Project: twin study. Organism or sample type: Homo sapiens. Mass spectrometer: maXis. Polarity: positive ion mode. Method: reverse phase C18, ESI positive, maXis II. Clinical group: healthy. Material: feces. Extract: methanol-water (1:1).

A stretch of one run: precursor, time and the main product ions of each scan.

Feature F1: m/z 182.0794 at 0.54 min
```
97.030/5
98.974/9
113.969/6
115.981/6
131.974/8
135.943/7
138.086/5
141.068/3
141.959/7
142.934/8
147.055/6
158.976/9
163.078/5
170.964/6
178.039/6
182.080/100
```

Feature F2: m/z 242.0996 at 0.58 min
```
81.033/11
88.930/7
103.946/8
108.079/9
112.049/9
113.053/5
116.089/5
136.075/6
173.984/8
224.092/11
229.153/6
242.102/100
```

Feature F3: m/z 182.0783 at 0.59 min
```
98.971/10
109.076/16
116.985/21
118.943/18
124.078/14
132.949/11
137.048/13
147.118/8
153.055/13
159.967/22
166.047/10
166.103/9
182.076/100
```

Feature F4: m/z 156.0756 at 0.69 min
```
88.070/6
99.058/11
100.984/10
108.959/9
112.075/10
113.962/7
124.048/10
124.997/5
130.061/13
137.027/17
141.055/12
156.075/100
```

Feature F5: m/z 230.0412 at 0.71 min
```
85.895/6
86.095/61
87.096/8
116.071/12
138.064/8
155.100/17
160.022/9
168.110/7
169.097/6
177.118/6
180.962/8
184.101/15
184.130/14
185.166/8
187.132/8
189.062/6
189.115/8
198.117/14
201.117/7
202.053/8
210.099/6
211.116/11
212.089/10
212.167/7
214.123/8
220.104/13
228.147/6
230.043/100
```

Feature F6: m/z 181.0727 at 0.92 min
```
90.946/7
121.053/5
123.036/9
124.048/19
126.055/10
133.948/9
136.078/10
140.074/11
141.958/15
144.053/14
155.000/8
162.076/10
176.060/15
181.073/100
```

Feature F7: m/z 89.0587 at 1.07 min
```
76.510/12
79.577/6
87.001/4
89.058/100
```

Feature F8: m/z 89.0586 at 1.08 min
```
86.995/13
89.057/100
```

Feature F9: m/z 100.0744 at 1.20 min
```
90.947/6
97.030/12
98.016/11
100.072/100
```

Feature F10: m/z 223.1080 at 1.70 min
```
89.939/5
95.043/5
160.092/3
166.081/5
173.051/5
174.994/5
176.998/6
177.078/6
177.098/9
203.011/5
203.081/5
204.091/4
205.096/15
206.158/3
207.113/5
219.151/7
221.145/4
223.107/100
```

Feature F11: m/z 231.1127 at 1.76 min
```
102.056/6
130.068/4
131.071/5
133.045/4
143.068/14
144.079/10
148.104/5
154.064/8
155.066/6
156.093/5
156.108/8
157.120/5
158.094/76
168.084/9
169.085/9
170.077/5
175.132/7
184.118/7
185.081/4
188.068/28
193.125/5
197.164/5
214.084/58
215.088/14
222.076/6
223.078/7
225.033/7
231.115/100
```

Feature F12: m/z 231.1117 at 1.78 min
```
86.091/5
118.091/4
129.100/5
130.057/4
143.075/4
144.078/5
147.990/4
158.096/100
159.096/5
167.068/6
168.081/11
169.087/8
169.113/6
170.095/4
183.121/7
185.109/8
188.066/26
197.094/4
201.164/6
214.086/51
215.088/8
229.097/16
231.110/85
```

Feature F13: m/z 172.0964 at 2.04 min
```
82.062/9
111.082/9
126.089/59
127.093/11
138.088/14
140.951/5
146.056/8
154.942/6
156.137/7
172.093/100
```

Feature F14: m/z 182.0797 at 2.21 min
```
117.945/5
121.078/5
122.082/9
135.090/23
136.075/31
136.092/18
137.103/6
163.085/28
164.070/100
165.071/10
165.091/4
```

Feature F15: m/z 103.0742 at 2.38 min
```
79.018/11
85.064/11
103.075/100
```

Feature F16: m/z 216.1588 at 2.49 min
```
83.084/19
84.082/8
95.084/8
109.062/4
124.108/4
126.093/7
127.095/6
135.114/4
136.128/4
137.133/7
143.117/4
152.145/5
180.135/21
181.141/3
198.136/4
198.153/8
210.069/3
216.160/100
```

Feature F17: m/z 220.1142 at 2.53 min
```
181.098/5
211.109/100
212.113/4
220.114/43
```

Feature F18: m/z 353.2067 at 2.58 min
```
86.097/18
110.080/13
120.078/19
126.090/20
132.100/12
133.067/12
136.071/28
149.031/13
161.071/12
163.082/58
164.075/20
181.063/18
181.096/100
182.115/15
185.072/12
187.098/17
187.909/14
188.078/20
191.066/12
197.129/12
199.083/16
205.065/12
209.089/16
229.102/16
277.137/15
305.178/13
334.199/16
337.169/15
```

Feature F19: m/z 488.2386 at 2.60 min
```
83.084/8
86.095/16
130.063/9
132.078/6
146.061/6
159.084/6
163.099/5
164.070/6
197.122/5
212.103/7
218.064/6
225.104/6
229.145/5
239.120/5
258.109/5
267.114/15
268.105/5
285.112/6
309.124/11
313.129/7
327.129/19
328.131/9
337.102/5
345.143/100
346.143/16
346.185/6
347.156/8
488.237/33
```

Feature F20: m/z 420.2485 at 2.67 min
```
83.087/7
86.095/14
108.081/6
120.078/7
122.094/6
126.064/6
129.078/6
132.100/7
134.095/9
147.089/12
148.096/6
150.089/11
168.101/17
194.104/14
233.065/7
266.141/8
274.161/9
277.150/8
278.152/10
294.160/20
295.170/18
314.028/8
318.124/8
333.123/8
355.129/8
409.217/7
418.238/15
420.250/100
```

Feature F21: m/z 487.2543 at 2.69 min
```
86.094/9
126.090/9
146.058/7
181.096/8
197.096/7
200.118/6
212.118/19
214.098/8
225.105/7
226.130/12
228.113/10
242.114/7
260.142/15
272.140/24
284.136/13
287.122/7
288.128/8
291.172/12
309.181/10
319.152/14
332.161/11
344.160/19
347.143/24
356.213/7
400.121/7
469.249/10
485.239/12
487.256/100
```

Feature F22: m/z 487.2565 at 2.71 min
```
146.074/9
185.078/9
186.103/13
187.071/8
214.099/10
226.136/12
228.114/11
235.098/14
242.134/14
245.187/12
254.150/10
273.017/8
285.123/11
288.134/19
291.146/9
294.136/16
319.167/11
333.144/12
344.170/13
345.164/9
347.150/26
396.211/9
410.206/10
415.198/10
469.247/17
484.179/10
485.230/9
487.256/100
```

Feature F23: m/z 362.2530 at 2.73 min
```
79.051/13
82.058/11
118.071/12
120.080/15
135.083/12
136.073/11
149.030/13
151.056/18
165.052/11
166.092/11
172.116/15
175.073/9
192.046/14
200.074/15
216.117/10
217.143/11
233.061/13
233.136/13
243.162/100
244.166/15
248.133/10
258.129/11
285.152/12
292.170/11
295.146/10
345.163/12
350.183/24
362.256/82
```

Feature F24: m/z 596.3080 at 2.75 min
```
84.079/5
86.095/2
118.066/4
119.072/1
120.078/1
129.102/1
136.074/1
142.083/1
146.061/7
155.081/3
167.057/1
190.086/1
245.131/1
272.127/1
273.122/2
274.154/3
290.151/4
291.151/2
293.146/1
310.177/7
336.158/6
415.253/1
455.227/15
456.234/6
517.197/1
593.233/1
594.235/2
596.307/100
```

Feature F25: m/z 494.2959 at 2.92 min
```
121.100/12
123.042/16
126.089/12
146.060/17
157.097/14
167.045/12
184.112/12
233.063/12
247.086/13
253.130/14
260.252/13
273.117/13
320.107/14
331.132/13
336.071/13
380.295/22
392.106/12
394.299/16
396.324/71
397.315/14
398.302/12
399.676/13
414.144/12
414.333/100
415.333/34
428.144/12
492.375/15
494.292/28
```

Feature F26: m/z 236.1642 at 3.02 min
```
90.901/5
93.061/8
95.088/7
98.095/8
103.051/10
121.062/100
122.069/14
131.086/10
137.099/9
138.091/30
144.067/12
157.147/11
163.103/6
209.071/11
236.166/52
```

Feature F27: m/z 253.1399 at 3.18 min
```
81.071/11
181.127/9
253.140/100
```

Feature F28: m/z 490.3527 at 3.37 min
```
91.048/5
121.066/12
130.071/6
147.115/11
156.098/6
159.117/10
161.132/22
164.104/7
171.115/6
179.105/5
196.130/9
231.171/7
255.209/13
256.213/17
271.204/7
273.219/21
274.224/11
383.293/19
410.307/6
412.317/10
415.288/5
428.315/19
430.334/63
431.335/13
432.335/7
472.339/11
488.334/17
490.353/100
```

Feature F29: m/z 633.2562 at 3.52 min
```
132.084/3
154.948/3
186.113/3
187.083/3
198.094/4
210.116/4
211.087/4
212.140/3
225.103/7
226.107/4
229.099/4
239.116/4
240.124/3
255.114/6
256.115/5
257.147/3
267.112/3
271.143/3
286.138/4
299.139/46
300.143/19
301.114/3
316.118/3
327.141/3
353.150/3
427.156/10
429.168/6
633.256/100
```

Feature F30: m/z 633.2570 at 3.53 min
```
158.084/5
162.085/9
180.077/7
183.087/7
193.088/5
197.106/8
199.108/5
208.069/8
211.091/5
226.091/5
239.108/6
243.114/6
255.105/5
257.122/6
267.110/7
271.149/7
273.949/5
281.148/5
283.102/6
284.112/6
285.109/5
299.140/44
300.143/13
301.146/8
354.040/5
590.309/9
622.757/6
633.255/100
```
